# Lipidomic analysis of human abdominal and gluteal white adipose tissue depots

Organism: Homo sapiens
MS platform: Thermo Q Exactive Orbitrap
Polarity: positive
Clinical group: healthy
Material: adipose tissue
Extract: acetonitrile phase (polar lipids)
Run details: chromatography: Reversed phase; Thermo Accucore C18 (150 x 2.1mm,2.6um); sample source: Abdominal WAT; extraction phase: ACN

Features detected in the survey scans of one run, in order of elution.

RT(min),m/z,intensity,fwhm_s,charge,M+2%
7.75,317.1156,6.6e4,125,-,-
7.75,758.4992,6.6e4,11,-,-
7.75,424.2035,4.5e4,37,-,-
7.75,417.8040,4.4e4,43,-,-
7.79,800.5816,3.0e5,43,1,-
7.79,506.4219,2.8e5,37,1,-
7.79,307.1909,9.6e4,64,-,-
7.79,796.5507,6.1e4,11,-,-
7.79,527.3677,5.5e4,19,-,-
7.84,461.3638,4.8e5,38,-,-
7.84,414.4316,3.1e5,32,1,-
7.84,535.4010,1.6e5,13,-,-
7.84,499.3206,1.3e5,32,1,-
7.84,419.3524,9.5e4,16,-,-
7.84,770.8527,5.2e4,67,-,-
7.84,630.8062,4.5e4,29,-,-
7.88,317.8861,1.1e5,379,-,-
7.88,790.5604,6.7e4,16,-,-
7.88,463.3201,6.0e4,29,-,-
7.88,824.5817,5.8e4,11,-,-
7.88,730.5255,4.1e4,13,-,-
7.92,804.5554,3.9e5,27,1,-
7.92,719.5714,8.2e4,16,-,-
7.92,449.3612,6.2e4,22,-,-
7.92,719.8555,5.6e4,107,-,-
7.97,687.5451,1.2e5,21,-,-
7.97,687.3878,4.4e4,11,-,-
7.97,826.5974,4.3e4,16,-,-
8.01,352.3582,8.6e4,32,-,-
8.01,433.3672,7.0e4,40,-,-
8.06,808.5141,2.3e5,11,-,-
8.06,717.5565,9.4e4,13,-,-
8.06,513.3897,5.9e4,19,-,-
8.06,362.2908,5.2e4,69,-,-
8.06,453.3439,4.6e4,56,-,-
8.06,431.9188,4.4e4,21,-,-
8.10,854.5709,2.1e5,14,1,-
8.10,545.3828,1.1e5,22,-,-
8.10,445.3685,1.1e5,16,-,-
8.10,372.1366,1.0e5,368,-,-
8.10,612.5576,8.1e4,109,-,-
8.10,516.3927,6.6e4,30,-,-
8.10,734.3908,5.5e4,46,-,-
8.10,337.2358,5.3e4,72,-,-
8.10,488.3594,5.3e4,64,-,-
8.10,353.2692,5.2e4,86,-,-
8.10,567.3655,4.8e4,11,-,-
8.10,341.2330,4.7e4,94,-,-
8.10,594.4473,4.1e4,27,-,-
8.10,614.8197,4.0e4,30,-,-
8.15,907.5325,5.7e5,13,1,-
8.15,599.5049,5.4e5,11,-,-
8.15,355.2848,5.3e5,24,1,-
8.15,881.5167,5.1e5,11,-,-
8.15,625.5205,4.7e5,11,1,-
8.15,859.5347,4.1e5,11,1,-
8.15,885.5507,3.9e5,11,1,-
8.15,929.5144,3.0e5,11,1,-
8.15,530.4426,2.9e5,19,1,-
8.15,997.5027,9.2e4,16,-,-
8.15,568.4585,7.9e4,16,-,-
8.15,558.4741,7.3e4,19,-,-
8.15,745.4487,6.1e4,115,-,-
8.15,271.1904,4.9e4,22,-,-
8.19,903.5023,2.6e5,11,-,-
8.19,419.3525,1.3e5,11,-,-
8.19,686.1827,1.2e5,11,-,-
8.19,911.6599,6.3e4,11,-,-
8.19,257.0999,6.2e4,83,-,-
8.19,465.3784,5.3e4,29,-,-
8.24,834.5301,1.1e5,22,-,-
8.24,762.5448,6.9e4,13,-,-
8.24,431.2378,5.1e4,27,-,-
8.28,566.8900,2.2e5,256,-,-
8.28,355.0705,6.2e4,19,-,-
8.28,295.2125,5.0e4,46,-,-
8.28,424.2034,5.0e4,61,-,-
8.33,467.3177,3.5e5,13,1,-
8.33,734.4983,2.8e5,11,1,-
8.33,462.3625,2.7e5,16,-,-
8.33,776.5805,1.4e5,32,1,-
8.33,445.3361,1.2e5,13,-,-
8.33,371.1019,1.2e5,24,-,-
8.33,654.2485,9.2e4,11,-,-
8.33,475.3795,8.8e4,37,-,-
8.33,651.8679,8.6e4,213,-,-
8.33,270.2149,5.9e4,184,-,-
8.33,497.4251,5.4e4,61,-,-
8.37,784.5142,3.6e5,11,1,-
8.37,852.5598,1.5e5,11,-,-
8.37,497.3616,1.0e5,37,-,-
8.37,414.1837,1.0e5,368,-,-
8.37,628.4987,6.2e4,163,-,-
8.37,615.4885,6.0e4,40,-,-
8.37,479.2627,5.9e4,120,-,-
8.42,765.5147,1.4e5,16,-,-
8.42,833.5040,9.6e4,11,-,-
8.46,726.5048,1.1e5,16,-,-
8.46,767.3891,6.3e4,35,-,-
8.46,363.3110,5.2e4,45,-,-
8.46,370.2955,5.2e4,16,-,-
8.46,601.4407,4.5e4,38,-,-
8.51,576.4668,4.8e5,16,1,-
8.51,810.5295,4.6e5,24,1,-
8.51,569.3647,2.7e5,16,1,-
8.51,546.4894,2.1e5,43,1,-
8.51,856.5863,1.3e5,16,1,-
8.51,701.4968,1.3e5,13,-,-
8.51,738.5444,7.4e4,21,-,-
8.51,453.3989,5.0e4,19,-,-
8.55,569.3861,3.7e5,16,1,-
8.55,978.8351,3.6e5,11,1,-
8.55,782.4969,3.5e5,13,1,-
8.55,971.7322,2.6e5,11,-,-
8.55,564.4304,2.5e5,16,1,-
8.55,999.7671,1.6e5,11,-,-
8.55,742.5395,1.6e5,19,1,-
8.55,804.4762,1.6e5,11,-,-
8.55,791.5298,1.6e5,13,-,-
8.55,836.5453,1.3e5,19,-,-
8.55,585.3600,9.8e4,16,-,-
8.55,832.5120,6.7e4,19,-,-
8.55,408.2862,5.7e4,66,-,-
8.60,774.5661,2.2e5,16,1,-
8.60,592.4613,8.2e4,11,-,-
8.60,601.5228,7.0e4,48,-,-
8.60,375.8447,6.0e4,21,-,-
8.60,557.4149,5.9e4,88,-,-
8.60,509.3255,5.5e4,56,-,-
8.64,452.2347,6.5e4,107,-,-
8.64,432.3331,5.6e4,13,-,-
8.64,826.5973,4.9e4,13,-,-
8.64,443.8329,4.8e4,34,-,-
8.68,752.5216,2.9e5,24,1,-
8.68,948.7877,9.9e4,11,-,-
8.68,391.1081,4.7e4,45,-,-
8.68,645.4716,4.6e4,27,-,-
8.73,828.5529,3.0e5,19,1,-
8.73,494.5671,2.5e5,19,1,-
8.73,792.5781,1.5e5,11,-,-
8.73,339.2898,1.4e5,29,-,-
8.73,874.5577,8.2e4,16,-,-
8.73,846.5247,6.0e4,16,-,-
8.73,412.8538,5.2e4,35,-,-
8.73,719.8555,5.1e4,32,-,-
8.77,1194.8207,3.6e5,11,1,-
8.77,890.5771,2.5e5,8,-,-
8.77,738.5084,1.7e5,8,-,-
8.77,808.5169,1.6e5,26,1,-
8.77,830.4934,7.5e4,24,-,-
8.77,803.5996,6.6e4,26,-,-
8.77,756.6267,5.8e4,11,-,-
8.77,756.4840,5.8e4,11,-,-
8.77,760.8230,4.5e4,13,-,-
8.82,755.5602,2.3e5,11,-,-
8.82,727.5778,1.8e5,21,1,-
8.82,698.5007,1.1e5,13,-,-
8.82,628.5526,8.9e4,341,-,-
8.82,530.4422,6.1e4,21,-,-
8.82,293.1736,4.4e4,24,-,-
8.86,742.5637,3.5e5,11,-,-
8.86,281.1747,7.1e4,224,-,-
8.86,538.5574,6.6e4,24,-,-
8.86,651.3363,5.1e4,32,-,-
8.86,402.3586,4.9e4,16,-,-
8.86,301.9007,3.9e4,32,-,-
8.90,409.3111,2.2e5,11,-,-
8.90,481.4739,1.2e5,21,-,-
8.90,488.3597,4.9e4,24,-,-
8.95,336.1293,8.8e4,152,-,-
8.95,511.3773,7.6e4,13,-,-
8.95,734.3922,6.2e4,11,-,-
8.95,256.9626,5.7e4,155,-,-
8.95,268.1994,5.3e4,155,-,-
8.95,383.3315,5.1e4,21,-,-
8.99,802.5370,4.6e5,16,1,-
8.99,702.8650,9.2e4,224,-,-
8.99,782.6453,7.4e4,13,-,-
8.99,798.5303,7.0e4,19,-,-
8.99,251.0007,6.6e4,184,-,-
8.99,872.5393,6.1e4,16,-,-
8.99,640.8355,5.5e4,32,-,-
8.99,375.8447,5.2e4,27,-,-
8.99,497.4249,4.5e4,24,-,-
8.99,271.1900,4.5e4,34,-,-
8.99,414.8679,4.2e4,16,-,-
9.04,764.5238,4.2e5,19,1,-
9.04,556.8612,1.5e5,264,-,-
9.04,782.4946,7.3e4,16,-,-
9.04,469.3664,7.1e4,11,-,-
9.04,378.9011,7.0e4,32,-,-
9.08,692.5239,5.3e5,16,1,-
9.08,335.1259,4.0e5,193,-,-
9.08,738.5449,8.9e4,13,-,-
9.08,351.2437,6.8e4,131,-,-
9.08,417.3466,5.9e4,115,-,-
9.08,411.1198,5.1e4,13,-,-
9.13,721.5863,1.5e5,13,-,-
9.13,299.1107,1.5e5,158,-,-
9.13,401.2181,5.5e4,37,-,-
